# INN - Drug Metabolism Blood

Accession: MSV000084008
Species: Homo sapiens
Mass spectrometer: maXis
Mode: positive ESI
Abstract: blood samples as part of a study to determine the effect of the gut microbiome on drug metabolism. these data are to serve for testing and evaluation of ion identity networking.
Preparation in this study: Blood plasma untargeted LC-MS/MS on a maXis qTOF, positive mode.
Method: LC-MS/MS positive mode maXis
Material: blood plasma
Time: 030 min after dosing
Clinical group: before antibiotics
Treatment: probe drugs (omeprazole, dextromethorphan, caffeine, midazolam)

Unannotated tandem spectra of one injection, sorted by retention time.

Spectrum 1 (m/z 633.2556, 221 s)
<peaks>
633.256=100.0
299.141=22.9
186.143=15.6
428.156=9.7
300.145=7.4
631.288=6.6
271.151=5.1
584.837=5.1
145.107=4.9
221.080=4.9
255.113=4.9
335.018=4.9
302.127=4.8
88.039=4.6
336.994=4.6
83.022=4.5
273.125=4.5
329.167=4.5
394.301=4.4
584.677=4.4
630.813=4.4
341.114=4.3
</peaks>

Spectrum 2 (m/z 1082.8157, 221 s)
<peaks>
288.157=100.0
416.213=75.3
147.079=59.4
169.099=58.9
136.078=53.2
248.122=51.9
274.096=41.1
120.082=38.5
702.339=37.5
86.094=37.0
400.214=31.6
126.055=30.1
1079.399=30.1
1077.348=26.2
1065.764=26.0
173.093=23.9
556.278=23.6
574.289=23.6
1069.338=23.6
977.989=22.6
441.215=21.9
797.415=21.9
</peaks>

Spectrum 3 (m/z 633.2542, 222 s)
<peaks>
633.261=100.0
299.135=30.1
225.113=12.0
274.127=11.3
516.343=11.0
327.142=10.3
427.142=10.3
630.872=10.3
87.079=10.0
409.136=10.0
273.106=9.8
407.296=9.8
251.119=9.5
516.236=9.5
269.124=9.3
306.117=9.3
198.093=9.0
210.087=9.0
298.103=9.0
567.020=9.0
354.243=8.8
431.164=8.8
</peaks>

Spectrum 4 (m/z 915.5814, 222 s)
<peaks>
915.585=100.0
120.080=27.0
136.074=15.1
416.212=14.9
248.124=14.1
84.044=13.5
159.091=11.9
908.295=11.1
129.103=10.4
907.177=10.0
216.095=9.8
86.094=9.7
913.544=9.7
227.102=9.4
912.393=9.4
910.452=9.2
912.019=9.2
338.165=9.0
911.825=8.8
274.091=8.5
900.482=8.5
906.657=8.4
</peaks>

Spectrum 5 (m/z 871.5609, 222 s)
<peaks>
871.561=100.0
129.101=26.2
136.077=25.8
120.082=18.9
86.096=14.8
84.044=12.7
857.325=9.9
121.084=9.2
859.774=9.2
852.784=9.0
249.126=8.5
869.009=8.3
785.507=8.2
581.269=8.1
864.528=8.1
283.142=7.9
823.158=7.9
858.674=7.9
869.826=7.6
869.917=7.3
159.088=7.2
809.427=7.0
</peaks>

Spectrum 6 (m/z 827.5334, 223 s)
<peaks>
827.536=100.0
120.082=31.9
86.096=28.4
813.731=18.1
248.128=14.7
821.174=12.7
169.134=12.0
167.084=11.9
825.919=11.6
773.147=11.3
791.972=10.6
187.094=10.5
815.294=10.3
812.701=9.8
159.092=9.4
396.215=9.4
724.114=9.0
769.903=9.0
825.488=8.9
727.408=8.7
199.121=8.6
539.622=8.6
</peaks>

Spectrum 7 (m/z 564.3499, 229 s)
<peaks>
564.349=100.0
531.002=6.3
89.058=5.8
421.517=5.8
268.154=5.0
550.330=5.0
147.099=4.7
449.016=4.7
129.096=4.5
103.074=4.4
367.237=4.4
335.099=4.3
502.154=4.2
381.330=4.1
477.335=3.8
206.061=3.7
285.177=3.7
496.100=3.7
516.131=3.7
133.087=3.6
204.069=3.6
222.204=3.6
</peaks>

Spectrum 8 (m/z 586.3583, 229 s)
<peaks>
586.362=100.0
583.258=25.0
297.125=16.1
584.258=14.3
343.136=5.7
133.085=5.6
231.144=5.5
437.200=5.5
500.471=5.2
148.008=4.9
337.877=4.9
565.200=4.9
220.174=4.7
583.071=4.7
191.131=4.6
263.153=4.6
179.115=4.5
337.222=4.5
356.874=4.5
177.095=4.0
565.294=4.0
271.115=3.8
</peaks>

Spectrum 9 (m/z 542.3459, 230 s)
<peaks>
304.185=100.0
133.087=96.9
363.183=90.7
136.082=72.3
485.230=63.1
507.202=61.5
103.076=60.0
154.112=60.0
257.160=58.5
191.130=56.9
187.150=55.4
215.969=55.4
508.491=53.8
215.824=52.3
439.873=52.3
318.199=50.8
295.188=49.2
367.932=49.2
425.023=49.2
456.078=49.2
89.059=47.7
264.064=47.7
</peaks>

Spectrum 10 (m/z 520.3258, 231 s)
<peaks>
520.324=100.0
89.059=19.6
517.321=8.4
103.075=8.3
267.172=6.4
147.102=5.7
277.048=5.1
177.114=4.7
169.113=4.6
81.059=4.3
133.091=4.2
205.144=3.7
349.243=3.7
283.086=3.7
479.271=3.7
369.836=3.6
219.160=3.4
517.838=3.4
453.048=3.3
307.191=3.2
133.064=3.1
148.102=3.1
</peaks>

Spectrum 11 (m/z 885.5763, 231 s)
<peaks>
885.577=100.0
129.102=10.9
838.279=9.8
771.416=9.0
874.791=9.0
856.867=8.7
881.508=8.7
851.696=8.5
880.684=7.8
535.799=7.7
621.906=7.7
838.771=7.7
878.785=7.6
596.331=7.1
813.197=7.0
878.110=6.9
120.083=6.6
204.080=6.6
871.303=6.6
878.339=6.5
102.054=6.4
732.903=6.3
</peaks>

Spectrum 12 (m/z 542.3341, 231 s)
<peaks>
542.338=100.0
89.058=12.9
129.090=11.4
521.306=8.8
177.099=8.6
505.290=7.9
156.091=7.7
267.170=7.7
524.987=7.5
184.080=7.1
225.076=7.1
283.883=7.1
191.135=6.9
235.043=6.7
539.828=6.7
456.742=6.4
485.331=6.4
85.067=6.0
149.105=6.0
363.183=6.0
437.765=6.0
525.175=6.0
</peaks>

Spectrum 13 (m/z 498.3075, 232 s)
<peaks>
498.310=100.0
89.060=18.9
187.121=8.0
127.112=6.6
202.121=5.9
192.882=5.4
234.133=5.4
303.179=5.4
163.161=5.3
161.116=5.1
299.142=5.0
191.124=4.8
299.240=4.7
213.044=4.6
309.968=4.6
164.019=4.4
142.936=4.3
147.102=4.3
318.204=4.3
100.083=4.2
372.848=4.2
133.085=3.9
</peaks>

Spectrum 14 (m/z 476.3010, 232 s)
<peaks>
476.298=100.0
103.075=14.0
299.139=13.3
450.194=11.8
444.485=10.5
415.068=10.3
90.061=9.8
289.205=9.8
249.168=9.6
149.095=9.4
248.182=8.8
242.902=8.3
192.058=8.1
432.007=8.1
147.101=7.9
219.172=7.9
161.118=7.7
263.187=7.4
446.808=7.4
229.039=7.2
473.339=7.2
207.141=7.0
</peaks>

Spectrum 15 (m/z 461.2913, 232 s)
<peaks>
287.203=100.0
461.298=55.8
288.203=23.7
191.110=20.5
269.191=19.6
217.126=14.9
251.187=14.5
215.189=10.4
427.194=9.6
277.806=9.4
329.221=9.0
366.438=8.6
251.252=8.4
245.155=8.2
85.064=7.6
271.255=7.6
398.047=7.4
372.112=7.2
87.044=7.0
401.332=6.8
82.946=6.7
89.062=6.7
</peaks>

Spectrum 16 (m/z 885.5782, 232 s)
<peaks>
885.574=100.0
812.901=13.7
861.305=12.9
869.705=11.7
879.808=9.7
805.820=9.1
852.020=9.0
873.205=9.0
883.818=8.9
845.519=8.7
615.334=8.5
878.344=8.4
170.092=8.3
883.130=8.1
883.512=7.9
818.116=7.8
84.043=7.7
775.183=7.3
858.995=6.8
169.133=6.4
136.076=6.3
845.456=6.3
</peaks>

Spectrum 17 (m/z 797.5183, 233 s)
<peaks>
797.528=100.0
704.755=15.4
768.126=11.6
767.252=11.0
788.596=10.7
198.128=9.4
86.096=9.2
159.091=8.6
185.128=8.4
586.372=8.1
268.140=7.9
664.390=7.5
389.743=7.3
752.380=7.0
306.164=6.9
681.027=6.7
541.926=6.6
583.287=6.5
594.507=6.5
789.506=6.5
567.827=6.3
242.156=6.0
</peaks>

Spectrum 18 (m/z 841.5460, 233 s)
<peaks>
841.540=100.0
839.529=12.6
120.081=12.1
648.453=9.8
201.123=8.8
839.470=8.7
736.139=8.6
817.104=8.4
828.541=8.4
648.875=7.7
539.289=7.6
435.757=6.1
207.113=6.0
373.212=6.0
803.985=5.9
817.286=5.9
684.165=5.7
782.711=5.7
810.425=5.7
780.344=5.5
643.487=5.4
838.327=5.4
</peaks>

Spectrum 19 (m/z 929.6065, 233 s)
<peaks>
929.598=100.0
917.700=14.0
906.456=13.6
136.081=13.3
926.074=12.4
916.537=12.2
882.076=11.6
927.604=11.5
907.474=10.9
927.045=10.7
927.525=10.7
427.121=10.4
814.179=10.4
904.231=10.4
928.050=10.0
701.830=9.8
658.032=9.6
845.299=9.6
905.897=9.6
589.302=9.5
647.335=9.5
873.266=9.5
</peaks>

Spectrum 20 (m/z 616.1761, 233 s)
<peaks>
616.177=100.0
557.161=11.9
558.162=9.4
614.177=8.4
498.154=6.5
499.154=3.8
524.064=1.8
500.167=1.6
231.143=1.5
555.168=1.5
269.923=1.4
290.930=1.4
557.102=1.3
559.365=1.3
475.096=1.2
246.918=1.2
250.972=1.1
164.958=1.1
417.234=1.1
134.970=1.0
390.908=1.0
541.745=1.0
</peaks>

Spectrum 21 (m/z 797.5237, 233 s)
<peaks>
797.514=100.0
711.087=20.7
773.165=18.8
129.100=17.7
249.125=16.4
762.654=16.2
735.654=13.8
120.081=13.3
795.468=13.3
240.135=12.7
133.070=12.4
723.633=12.2
763.389=12.0
791.666=12.0
791.739=12.0
267.106=11.8
635.807=10.9
789.861=10.9
572.708=10.3
127.064=10.0
536.291=9.8
701.308=9.4
</peaks>

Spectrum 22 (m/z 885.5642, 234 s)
<peaks>
885.574=100.0
120.080=23.0
820.510=17.4
836.810=17.0
873.470=16.6
86.097=16.2
399.206=16.2
129.101=15.8
883.580=15.7
869.442=14.0
883.905=13.8
878.732=12.5
883.684=12.1
609.687=11.5
282.143=11.3
179.043=10.9
882.151=10.8
703.378=10.4
816.852=10.4
217.084=10.0
830.797=10.0
826.385=9.8
</peaks>

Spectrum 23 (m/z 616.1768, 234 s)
<peaks>
616.178=100.0
557.164=19.3
498.150=10.3
614.181=9.1
558.165=6.0
499.149=2.9
555.165=2.6
89.059=1.4
497.143=1.1
590.400=0.7
570.430=0.7
355.926=0.6
496.153=0.6
87.080=0.6
510.142=0.6
528.122=0.6
133.089=0.5
464.225=0.5
287.125=0.5
</peaks>

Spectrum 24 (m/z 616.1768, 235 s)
<peaks>
616.176=100.0
557.163=11.4
614.184=9.6
558.165=4.6
498.147=4.0
499.153=2.0
555.168=1.2
497.145=0.8
500.149=0.6
556.169=0.6
</peaks>

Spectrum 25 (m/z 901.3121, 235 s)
<peaks>
616.178=100.0
617.183=25.6
899.555=15.6
616.245=8.1
557.164=7.9
618.191=7.0
614.186=5.6
876.921=5.2
743.520=5.0
809.803=4.9
658.248=4.6
245.085=4.4
887.832=4.4
884.567=4.2
899.004=4.1
850.648=4.0
615.189=3.8
891.727=3.8
899.230=3.8
736.409=3.6
283.258=3.4
756.190=3.4
</peaks>

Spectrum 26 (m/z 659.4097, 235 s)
<peaks>
616.175=100.0
617.181=54.7
557.163=21.9
659.411=19.5
618.189=6.5
558.161=6.0
448.316=4.8
103.073=4.6
589.150=3.3
642.363=3.3
213.151=3.1
498.145=3.1
539.328=3.0
484.341=3.0
573.165=2.8
466.334=2.7
345.865=2.6
559.166=2.6
632.179=2.6
201.111=2.5
619.181=2.4
637.161=2.3
</peaks>

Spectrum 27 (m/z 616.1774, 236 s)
<peaks>
616.177=100.0
557.165=14.3
498.151=7.1
614.178=6.4
558.167=4.5
499.154=3.2
559.183=1.4
555.173=1.1
89.058=0.9
497.140=0.9
556.174=0.6
496.147=0.6
572.156=0.5
599.239=0.5
</peaks>

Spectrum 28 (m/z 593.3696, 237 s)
<peaks>
593.367=100.0
580.349=5.0
216.129=4.9
165.102=4.6
498.433=4.6
87.078=4.2
89.058=4.1
590.336=3.7
133.087=3.6
477.141=3.5
438.306=3.3
590.251=3.3
147.101=3.1
245.181=3.1
261.163=3.1
263.187=3.1
206.152=2.9
491.856=2.9
530.829=2.9
414.329=2.7
264.982=2.6
454.036=2.5
</peaks>

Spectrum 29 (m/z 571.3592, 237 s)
<peaks>
571.356=100.0
89.060=10.3
147.106=9.5
435.761=6.8
281.173=6.0
227.159=5.7
234.167=5.5
123.091=5.2
422.480=5.2
439.300=5.1
115.113=4.9
134.091=4.9
393.923=4.9
437.292=4.8
238.145=4.5
192.129=4.3
157.084=4.2
463.242=4.2
550.813=4.0
133.087=3.9
311.201=3.9
363.231=3.9
</peaks>

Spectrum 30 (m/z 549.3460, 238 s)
<peaks>
549.341=100.0
103.077=10.6
197.127=6.2
546.335=5.6
529.212=5.2
530.203=5.1
508.336=4.8
89.058=4.7
341.116=4.6
207.980=4.5
531.201=4.5
479.194=4.2
525.092=4.2
530.322=4.2
195.956=4.1
256.952=3.9
425.370=3.8
512.217=3.8
267.162=3.7
506.060=3.7
147.101=3.6
511.172=3.6
</peaks>

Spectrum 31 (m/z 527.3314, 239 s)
<peaks>
527.330=100.0
89.059=14.2
103.078=11.1
291.024=6.6
473.341=6.6
136.117=5.0
524.819=4.9
147.098=4.7
172.957=4.5
471.926=4.3
187.117=4.2
81.034=4.1
425.807=4.1
214.168=4.0
135.091=3.8
355.130=3.8
515.082=3.8
523.415=3.8
259.241=3.7
380.259=3.7
525.310=3.7
248.054=3.6
</peaks>

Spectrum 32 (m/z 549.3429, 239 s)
<peaks>
549.344=100.0
191.128=7.7
531.196=7.7
267.120=6.7
89.060=6.3
123.093=6.1
532.194=5.8
215.948=5.5
541.800=5.5
87.079=5.4
133.087=5.4
255.198=5.4
459.248=5.4
229.158=5.1
419.799=5.1
81.070=5.0
169.117=5.0
530.227=5.0
105.090=4.8
231.142=4.7
429.179=4.6
195.927=4.4
</peaks>

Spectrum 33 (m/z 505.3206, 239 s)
<peaks>
505.317=100.0
103.075=30.5
133.088=14.6
161.121=12.6
191.125=12.6
177.114=10.1
502.324=8.7
487.308=8.5
154.121=8.2
366.917=7.2
331.254=6.9
147.099=6.8
140.071=6.5
291.954=6.5
250.128=6.1
205.190=6.0
360.697=6.0
117.094=5.8
129.095=5.7
477.452=5.5
89.056=5.4
159.145=5.4
</peaks>

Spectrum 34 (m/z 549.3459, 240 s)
<peaks>
549.344=100.0
260.178=8.9
147.103=8.6
118.001=8.1
99.079=7.1
220.144=6.8
161.119=6.4
529.188=6.4
530.214=6.3
198.126=6.1
376.268=6.1
533.147=6.1
547.219=5.9
259.960=5.8
470.951=5.8
514.396=5.8
547.409=5.8
87.081=5.6
191.178=5.6
249.173=5.6
259.113=5.4
158.091=5.3
</peaks>

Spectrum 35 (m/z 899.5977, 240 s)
<peaks>
899.586=100.0
896.403=25.6
768.658=16.5
836.219=16.5
875.392=16.2
699.578=16.0
889.279=14.6
879.739=14.2
896.201=14.0
863.216=13.7
888.413=13.5
86.098=13.0
856.000=12.6
884.764=12.4
895.367=12.4
826.795=11.7
237.106=11.2
649.748=11.2
616.169=11.0
684.796=11.0
574.486=10.8
120.080=10.5
</peaks>

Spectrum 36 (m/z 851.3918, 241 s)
<peaks>
437.193=100.0
438.198=27.8
839.920=14.9
120.082=13.4
780.668=13.0
748.526=12.7
836.713=12.7
840.333=11.5
820.460=10.2
204.089=9.8
152.076=8.6
253.055=8.5
632.345=8.5
159.098=8.0
235.105=8.0
733.385=7.9
129.102=7.4
343.169=7.4
138.056=7.1
210.874=7.1
284.167=6.6
746.405=6.6
</peaks>

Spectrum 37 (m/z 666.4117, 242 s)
<peaks>
666.415=100.0
161.118=8.9
664.441=6.9
307.015=6.2
663.344=5.8
437.201=5.7
101.080=5.5
261.145=5.5
604.425=5.4
663.378=5.4
87.054=5.1
413.879=5.1
647.486=5.0
268.140=4.9
317.064=4.9
577.980=4.7
578.253=4.7
587.876=4.7
663.437=4.7
591.030=4.4
622.019=4.4
80.950=4.3
</peaks>

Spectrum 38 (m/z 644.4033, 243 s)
<peaks>
644.403=100.0
133.083=11.5
191.130=11.5
469.299=9.9
147.101=7.7
498.759=6.3
221.130=6.1
145.129=5.9
201.167=5.8
240.024=5.8
247.149=5.8
360.992=5.8
568.777=5.6
581.251=5.4
585.255=5.4
223.148=5.3
560.410=5.3
271.185=4.9
349.774=4.9
499.212=4.9
101.055=4.8
145.082=4.8
</peaks>

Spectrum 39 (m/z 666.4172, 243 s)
<peaks>
666.415=100.0
381.258=10.1
120.084=8.7
663.436=8.3
89.060=8.0
622.042=8.0
101.064=7.6
223.126=7.6
493.320=7.6
615.167=7.6
377.213=6.8
543.470=6.3
564.302=6.3
663.912=6.3
87.084=6.1
269.132=6.1
289.163=6.1
603.151=6.1
147.104=5.9
510.766=5.9
145.129=5.7
387.175=5.7
</peaks>

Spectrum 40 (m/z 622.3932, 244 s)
<peaks>
622.390=100.0
540.007=40.1
477.989=24.3
269.933=12.9
455.984=12.6
415.968=11.4
290.925=10.0
147.102=9.8
479.000=8.6
558.022=8.0
449.320=7.9
227.923=7.3
373.962=7.2
411.981=6.9
287.201=6.3
133.095=6.0
139.954=6.0
181.007=6.0
248.979=5.8
410.166=5.8
255.211=5.6
475.995=5.6
</peaks>

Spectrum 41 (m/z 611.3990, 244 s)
<peaks>
608.872=100.0
557.168=69.3
572.145=65.6
608.374=65.0
89.062=42.5
147.104=38.2
133.088=35.5
570.174=31.7
554.139=28.5
418.349=28.0
498.155=26.9
573.151=26.3
607.869=25.8
103.079=24.2
216.035=23.1
344.868=22.6
479.248=22.6
202.115=20.4
262.121=20.4
484.129=20.4
604.960=20.4
165.102=19.4
</peaks>

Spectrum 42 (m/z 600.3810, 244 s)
<peaks>
600.375=100.0
147.103=17.5
89.061=9.7
191.133=9.4
103.075=8.4
265.174=6.6
560.248=6.6
285.191=5.8
574.340=5.8
133.092=5.7
540.741=4.9
397.027=4.7
506.823=4.7
187.114=4.5
374.380=4.5
577.344=4.5
591.764=4.5
144.106=4.3
267.179=4.3
598.365=4.3
329.722=4.1
597.370=4.1
</peaks>

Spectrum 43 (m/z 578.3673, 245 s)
<peaks>
578.361=100.0
103.075=18.8
133.087=11.8
191.130=11.3
89.058=4.8
375.235=4.3
576.373=4.3
575.334=3.9
183.136=3.5
203.164=3.5
437.060=3.5
554.971=3.5
166.918=3.3
290.165=3.2
267.167=3.2
175.139=3.1
205.147=3.1
487.324=3.1
543.330=3.1
424.048=3.0
526.293=2.9
238.151=2.8
</peaks>

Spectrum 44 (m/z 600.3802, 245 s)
<peaks>
600.381=100.0
133.087=9.8
277.165=6.3
598.239=5.9
81.071=4.4
124.087=4.1
355.222=4.0
172.109=3.9
386.974=3.8
83.087=3.6
519.299=3.6
103.073=3.5
326.173=3.4
382.243=3.4
517.324=3.4
175.136=3.3
307.218=3.3
534.597=3.3
303.237=3.2
431.245=3.2
480.133=3.2
571.360=3.2
</peaks>

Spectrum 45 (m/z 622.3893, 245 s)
<peaks>
622.392=100.0
540.005=42.1
477.992=34.7
103.076=26.3
393.969=12.4
89.061=11.7
558.009=11.6
455.984=11.4
619.383=11.0
255.222=10.8
267.946=9.3
415.971=8.5
147.104=8.1
311.947=7.5
116.082=7.2
151.084=7.1
201.112=6.9
269.938=6.9
496.250=6.7
583.224=6.7
457.984=6.5
483.912=6.5
</peaks>

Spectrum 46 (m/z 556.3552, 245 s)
<peaks>
556.350=100.0
133.087=15.9
89.059=11.0
175.107=5.7
261.106=5.6
219.162=5.5
158.090=5.0
191.128=5.0
145.103=4.8
483.586=4.7
245.163=4.0
281.148=4.0
87.079=3.9
535.296=3.9
360.793=3.8
115.111=3.7
203.151=3.7
444.830=3.7
85.065=3.6
553.865=3.6
147.101=3.5
171.102=3.5
</peaks>

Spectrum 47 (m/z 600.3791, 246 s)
<peaks>
600.378=100.0
89.058=20.0
597.385=11.4
428.024=11.2
598.384=9.6
121.086=9.2
151.096=9.2
253.155=8.3
553.568=8.1
330.763=7.9
520.977=7.9
275.186=7.7
252.122=7.1
103.075=6.9
141.021=6.7
392.465=6.7
496.274=6.5
367.296=6.1
455.099=6.1
508.135=6.1
177.118=5.7
158.925=5.5
</peaks>

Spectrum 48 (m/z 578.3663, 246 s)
<peaks>
578.367=100.0
103.075=9.7
161.115=6.9
89.060=6.5
147.105=4.4
81.029=4.2
464.282=4.0
217.106=3.9
231.135=3.9
503.244=3.9
85.069=3.8
451.768=3.8
497.377=3.7
517.930=3.7
80.055=3.6
219.131=3.6
267.170=3.6
505.297=3.6
369.338=3.5
290.097=3.2
351.065=3.1
494.288=3.1
</peaks>

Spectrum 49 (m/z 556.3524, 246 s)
<peaks>
556.353=100.0
103.076=9.7
191.132=8.5
161.122=7.9
189.163=5.6
260.162=5.6
252.159=5.1
517.309=5.0
517.793=5.0
553.352=5.0
223.148=4.9
89.057=4.8
179.117=4.8
526.571=4.7
133.078=4.6
297.211=4.6
505.788=4.6
376.158=4.5
154.000=4.4
329.326=4.3
499.830=4.3
158.089=4.0
</peaks>

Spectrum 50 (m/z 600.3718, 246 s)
<peaks>
600.376=100.0
598.638=15.0
439.295=11.5
192.136=11.0
225.103=11.0
191.116=10.7
103.075=10.4
111.116=10.4
430.865=10.2
560.989=9.6
197.013=9.4
216.133=9.4
598.229=9.4
132.003=9.1
318.183=9.1
429.286=9.1
525.116=9.1
564.350=9.1
597.379=9.1
89.060=8.8
171.103=8.8
465.176=8.0
</peaks>

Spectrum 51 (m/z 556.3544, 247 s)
<peaks>
556.347=100.0
187.112=7.5
201.008=6.9
101.060=6.5
129.097=6.4
145.115=6.4
158.094=6.1
392.827=5.9
451.375=5.1
195.069=4.6
103.077=4.5
467.253=4.3
89.059=4.0
455.313=4.0
484.690=4.0
87.040=3.8
408.223=3.8
538.745=3.8
485.791=3.7
553.302=3.5
270.308=3.2
468.793=3.2
</peaks>

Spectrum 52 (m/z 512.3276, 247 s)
<peaks>
512.327=100.0
147.104=11.6
510.310=10.7
325.227=8.3
483.300=8.0
89.058=7.1
203.163=6.8
195.116=6.4
509.239=6.4
341.292=6.1
477.288=5.9
81.069=5.5
175.148=5.5
276.148=5.5
189.962=5.2
472.813=5.2
320.312=5.0
506.309=4.7
217.963=4.5
277.200=4.5
143.106=4.3
289.173=4.3
</peaks>

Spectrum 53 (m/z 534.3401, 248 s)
<peaks>
534.339=100.0
133.087=10.6
531.203=8.4
205.102=7.4
219.155=6.1
477.784=6.0
512.196=5.4
429.185=5.1
464.564=5.1
381.015=5.0
360.749=4.7
431.141=4.7
487.242=4.6
447.221=4.3
491.192=4.3
388.447=4.2
417.332=4.1
467.271=4.0
359.273=3.8
423.948=3.8
129.092=3.6
281.207=3.6
</peaks>

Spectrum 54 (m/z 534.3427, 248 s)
<peaks>
534.338=100.0
531.214=32.7
89.061=24.5
161.116=21.7
206.164=17.3
355.195=16.0
459.207=15.7
207.135=14.1
352.113=14.1
348.794=13.8
460.068=13.5
468.841=13.5
221.136=13.2
405.230=12.9
145.126=12.3
255.900=12.3
429.195=12.3
189.154=12.0
209.138=11.6
513.368=11.6
177.107=11.3
472.253=11.3
</peaks>

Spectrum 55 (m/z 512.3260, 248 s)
<peaks>
512.322=100.0
131.071=10.3
380.074=10.0
510.362=8.7
162.110=7.5
468.931=7.2
203.151=6.6
236.931=6.6
176.140=6.4
509.818=6.1
81.031=5.7
224.100=5.4
133.831=5.1
219.155=5.1
116.961=4.9
433.761=4.9
172.111=4.8
431.057=4.8
445.282=4.8
252.019=4.6
414.317=4.6
509.870=4.4
</peaks>

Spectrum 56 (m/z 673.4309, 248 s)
<peaks>
673.421=100.0
103.076=22.1
670.882=11.6
147.105=10.0
282.184=8.8
669.573=8.8
432.774=8.4
168.065=8.2
230.119=8.2
405.248=8.2
473.980=7.6
339.237=7.2
566.666=7.2
643.382=7.0
591.925=6.6
671.449=6.6
302.159=6.4
376.742=6.4
575.150=6.4
321.091=6.2
512.367=6.2
547.001=6.2
</peaks>

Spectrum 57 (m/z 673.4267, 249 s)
<peaks>
673.422=100.0
103.076=18.6
89.061=15.1
189.134=10.4
670.954=10.2
626.549=8.6
245.155=8.2
600.441=8.2
368.238=7.8
480.164=7.4
667.437=7.3
268.150=6.9
141.090=6.7
616.160=6.7
80.951=6.5
494.299=6.3
361.229=6.1
459.729=6.1
571.712=6.1
496.770=6.0
565.727=6.0
600.225=6.0
</peaks>

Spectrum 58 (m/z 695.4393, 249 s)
<peaks>
695.440=100.0
329.189=18.1
199.113=17.1
504.337=16.2
211.952=14.0
385.275=11.4
435.320=11.4
693.933=11.4
466.727=10.8
423.034=10.5
497.722=10.5
651.408=10.5
659.188=10.5
582.378=10.2
605.022=9.8
393.244=8.9
401.755=8.9
548.917=8.9
589.745=8.9
651.758=8.9
659.942=8.9
323.203=8.3
</peaks>

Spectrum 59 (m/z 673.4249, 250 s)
<peaks>
673.427=100.0
671.374=13.2
472.776=10.3
133.085=10.0
614.663=7.9
150.096=7.5
533.745=7.5
147.100=7.3
544.859=7.3
347.802=7.1
670.914=7.0
117.093=6.2
253.099=6.2
293.197=6.2
247.005=5.8
407.335=5.8
117.051=5.6
405.216=5.6
618.194=5.6
337.761=5.5
437.198=5.5
630.297=5.5
</peaks>

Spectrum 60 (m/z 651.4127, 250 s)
<peaks>
651.409=100.0
649.436=17.1
195.111=14.6
455.353=11.1
161.121=9.5
194.124=7.8
605.336=7.6
219.165=7.5
131.108=7.1
563.355=7.0
131.039=6.8
562.023=6.6
552.589=6.5
585.792=6.5
205.147=6.3
504.271=6.3
547.640=6.3
129.096=6.1
649.373=6.1
292.216=6.0
309.160=5.8
363.229=5.8
</peaks>

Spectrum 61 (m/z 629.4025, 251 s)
<peaks>
629.401=100.0
208.127=7.9
223.149=6.2
173.141=5.8
535.321=5.8
223.125=5.7
147.101=5.4
191.131=5.4
241.169=5.3
310.175=5.1
440.302=5.1
99.042=5.0
177.121=4.7
263.181=4.7
417.325=4.7
115.076=4.5
289.168=4.5
89.056=4.3
185.117=4.3
455.294=4.3
561.254=4.3
205.141=4.2
</peaks>

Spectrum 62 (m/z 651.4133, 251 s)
<peaks>
651.406=100.0
614.174=10.9
103.075=8.9
325.056=5.7
89.060=5.4
133.087=5.3
147.119=5.3
301.127=5.0
649.440=4.7
387.236=4.6
611.208=4.4
101.062=4.3
439.301=4.3
80.947=4.1
132.101=4.1
375.231=4.1
528.645=4.1
608.068=4.1
603.338=4.0
281.982=3.9
609.101=3.9
118.992=3.8
</peaks>

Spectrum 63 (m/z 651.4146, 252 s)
<peaks>
651.412=100.0
249.170=9.2
133.093=8.5
568.858=8.5
615.164=8.3
238.129=8.0
533.279=7.7
115.072=7.3
83.023=7.2
437.340=6.8
99.084=6.6
337.185=6.6
544.476=6.6
161.121=6.5
156.103=6.3
539.455=6.3
337.034=6.1
103.039=6.0
193.077=6.0
433.085=6.0
633.373=6.0
347.728=5.8
</peaks>
